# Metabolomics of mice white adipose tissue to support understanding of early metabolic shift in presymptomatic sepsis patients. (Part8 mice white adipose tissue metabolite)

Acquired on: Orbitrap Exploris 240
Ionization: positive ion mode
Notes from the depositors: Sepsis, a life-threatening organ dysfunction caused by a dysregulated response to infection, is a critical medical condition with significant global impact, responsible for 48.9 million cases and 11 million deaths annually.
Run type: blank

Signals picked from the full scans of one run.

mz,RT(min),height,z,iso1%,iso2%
159.946,1.38,1.1e5,-,-,-
72.961,1.38,1.1e5,-,-,-
81.954,1.38,9.6e4,-,-,-
146.937,1.38,8.1e4,-,-,-
68.130,1.39,3.9e5,-,-,-
66.116,1.39,3.3e5,-,-,-
66.115,1.39,3.3e5,-,-,-
85.028,1.39,3.1e5,-,-,-
193.151,1.39,1.6e5,-,-,-
203.086,1.40,3.9e5,-,-,-
118.943,1.40,2.4e5,-,-,-
68.129,1.40,2.1e5,-,-,-
281.899,1.40,1.2e5,-,-,-
252.897,1.40,1.2e5,-,-,-
246.863,1.40,1.1e5,-,-,-
257.247,1.42,1.7e5,-,-,-
162.112,1.42,9.6e4,-,-,-
158.962,1.43,7.5e4,-,-,-
418.811,1.43,6.8e4,-,-,-
145.134,1.43,6.7e4,-,-,-
346.009,1.46,2.5e4,-,-,-
271.897,1.46,2.4e4,-,-,-
252.144,1.47,1.3e5,-,-,-
70.065,1.47,5.3e4,-,-,-
280.905,1.47,4.0e4,-,-,-
116.071,1.48,2.1e5,-,-,-
104.107,1.48,5.9e4,-,-,-
115.087,1.50,2.8e4,-,-,-
132.077,1.53,6.1e4,-,-,-
398.805,1.53,2.9e4,-,-,-
136.953,1.54,7.2e4,-,-,-
114.066,1.55,9.2e4,-,-,-
96.982,1.55,7.9e4,-,-,-
175.988,1.55,6.0e4,-,-,-
177.972,1.55,2.7e4,-,-,-
252.144,1.56,2.8e5,-,-,-
176.972,1.56,2.4e5,-,-,-
163.940,1.56,2.2e5,-,-,-
177.956,1.56,2.1e5,-,-,-
484.828,1.56,2.0e5,1,16,13
480.836,1.56,1.9e5,1,10,62
134.961,1.56,1.9e5,-,-,-
470.812,1.56,1.7e5,-,-,-
463.808,1.56,1.5e5,-,-,-
90.971,1.56,1.3e5,-,-,-
460.830,1.56,1.3e5,-,-,-
112.051,1.56,1.3e5,-,-,-
467.801,1.56,1.2e5,1,12,-
485.811,1.56,9.3e4,-,-,-
488.822,1.56,9.2e4,-,-,-
322.879,1.56,8.8e4,-,-,-
481.818,1.56,8.5e4,-,-,-
363.790,1.56,7.9e4,-,-,-
279.884,1.56,7.4e4,-,-,-
181.951,1.56,7.2e4,-,-,-
471.796,1.56,7.1e4,-,-,-
180.967,1.56,6.7e4,-,-,-
505.830,1.56,6.0e4,-,-,-
94.065,1.56,5.9e4,-,-,-
309.871,1.56,4.9e4,-,-,-
489.806,1.56,4.9e4,-,-,-
144.997,1.56,4.8e4,-,-,-
466.819,1.56,4.5e4,-,-,-
281.876,1.56,4.4e4,-,-,-
144.102,1.56,4.3e4,-,-,-
74.953,1.56,4.2e4,-,-,-
294.884,1.56,4.2e4,-,-,-
479.852,1.56,4.1e4,-,-,-
160.961,1.56,3.9e4,-,-,-
426.798,1.56,3.6e4,-,-,-
145.930,1.56,3.6e4,-,-,-
465.807,1.56,3.5e4,-,-,-
408.787,1.56,3.2e4,-,-,-
425.814,1.56,3.1e4,-,-,-
478.840,1.56,3.1e4,-,-,-
135.945,1.56,3.1e4,-,-,-
483.817,1.56,3.0e4,-,-,-
487.838,1.56,2.8e4,-,-,-
468.818,1.56,2.7e4,-,-,-
178.956,1.56,2.6e4,-,-,-
495.797,1.56,2.6e4,-,-,-
280.890,1.56,2.6e4,-,-,-
388.825,1.56,2.5e4,-,-,-
461.812,1.56,2.4e4,-,-,-
172.992,1.57,1.9e5,-,-,-
154.982,1.57,4.1e4,-,-,-
103.050,1.59,5.8e4,-,-,-
161.096,1.59,2.4e4,-,-,-
119.959,1.62,1.4e5,-,-,-
203.223,1.73,9.1e4,-,-,-
422.804,1.83,3.6e4,-,-,-
258.901,1.83,2.8e4,-,-,-
104.951,1.83,2.6e4,-,-,-
294.920,1.84,2.7e4,-,-,-
254.139,1.85,4.3e4,-,-,-
192.972,1.85,2.6e4,-,-,-
149.961,1.87,5.0e4,-,-,-
102.972,1.87,2.7e4,-,-,-
119.959,1.88,1.4e5,-,-,-
237.221,1.88,2.6e4,-,-,-
131.961,1.88,2.6e4,-,-,-
132.958,1.89,2.9e5,1,3,-
163.977,1.89,4.0e4,-,-,-
93.055,1.89,2.5e4,-,-,-
431.818,1.90,1.3e5,1,25,22
159.013,1.90,1.1e5,-,-,-
225.126,1.90,3.8e4,-,-,-
119.070,1.90,3.1e4,-,-,-
167.091,1.91,3.5e5,1,8,-
189.073,1.91,1.5e5,-,-,-
173.961,1.91,5.5e4,-,-,-
75.044,1.91,5.0e4,-,-,-
322.916,1.91,4.0e4,-,-,-
429.824,1.91,3.0e4,-,-,-
184.118,1.91,2.7e4,-,-,-
88.968,1.92,3.9e4,-,-,-
149.081,1.92,3.1e4,-,-,-
295.892,1.94,4.8e4,-,-,-
114.091,1.96,2.4e5,-,-,-
150.969,1.98,1.8e5,-,-,-
146.118,1.98,1.3e5,1,11,-
104.963,2.03,8.2e4,-,-,-
103.979,2.06,2.8e4,-,-,-
118.959,2.18,4.1e4,-,-,-
141.959,2.23,1.5e5,-,-,-
159.969,2.23,6.3e4,-,-,-
113.964,2.23,5.1e4,-,-,-
185.185,2.26,8.5e4,-,-,-
152.107,2.48,3.9e4,-,-,-
192.159,2.51,2.9e4,-,-,-
97.966,2.52,4.8e4,-,-,-
139.965,2.52,3.4e4,-,-,-
99.964,2.52,2.5e4,-,-,-
119.959,2.62,1.4e5,-,-,-
130.050,2.63,6.9e4,-,-,-
258.251,2.84,2.6e4,-,-,-
192.159,2.94,5.2e4,-,-,-
87.968,2.99,5.0e4,-,-,-
137.970,3.02,8.7e4,-,-,-
107.974,3.02,5.5e4,-,-,-
90.948,3.06,7.7e4,-,-,-
114.066,3.07,6.6e4,-,-,-
464.722,3.08,6.5e4,1,19,-
119.959,3.15,1.3e5,-,-,-
164.948,3.20,6.1e4,-,-,-
306.895,3.21,2.5e4,-,-,-
181.951,3.23,3.7e4,-,-,-
235.894,3.23,2.6e4,-,-,-
116.962,3.26,4.1e4,-,-,-
73.969,3.33,2.5e5,-,-,-
139.050,3.35,3.4e4,-,-,-
136.953,3.36,6.9e4,-,-,-
114.066,3.36,6.3e4,-,-,-
265.889,3.36,5.3e4,-,-,-
336.803,3.44,5.8e4,-,-,-
136.986,3.52,5.0e4,-,-,-
266.873,3.52,3.2e4,-,-,-
152.057,3.54,3.3e4,-,-,-
133.974,3.55,2.6e4,-,-,-
176.000,3.69,2.4e4,-,-,-
262.877,3.72,5.0e4,-,-,-
263.889,3.74,2.7e5,-,-,-
73.969,3.78,2.6e5,-,-,-
481.725,3.79,4.5e4,-,-,-
114.066,3.84,6.0e4,-,-,-
264.873,3.87,3.3e5,-,-,-
217.884,3.92,2.4e4,-,-,-
72.937,3.93,7.1e4,-,-,-
281.876,3.93,3.0e4,-,-,-
261.894,3.94,3.9e4,-,-,-
349.811,3.94,2.5e4,-,-,-
134.961,3.99,9.3e4,-,-,-
73.969,4.00,3.3e5,-,-,-
487.945,4.00,5.4e4,-,-,-
221.113,4.00,3.2e4,-,-,-
119.959,4.01,1.4e5,-,-,-
447.266,4.01,5.3e4,-,-,-
273.108,4.01,4.9e4,-,-,-
240.094,4.01,4.9e4,-,-,-
264.071,4.01,3.7e4,-,-,-
342.015,4.01,3.0e4,-,-,-
499.372,4.01,2.8e4,-,-,-
477.391,4.02,3.2e5,1,48,8
383.247,4.02,1.6e5,1,17,-
337.241,4.02,1.5e5,-,-,-
618.548,4.02,1.1e5,1,23,-
164.147,4.02,1.1e5,-,-,-
532.317,4.02,1.1e5,2,66,-
287.087,4.02,9.8e4,-,-,-
360.025,4.02,9.2e4,-,-,-
813.624,4.02,8.9e4,-,-,-
531.815,4.02,8.6e4,-,-,-
359.041,4.02,7.5e4,-,-,-
504.854,4.02,6.3e4,2,78,-
283.093,4.02,6.3e4,-,-,-
483.172,4.02,5.9e4,-,-,-
159.946,4.02,5.7e4,-,-,-
259.092,4.02,5.6e4,-,-,-
673.475,4.02,4.0e4,-,-,-
578.323,4.02,4.0e4,-,-,-
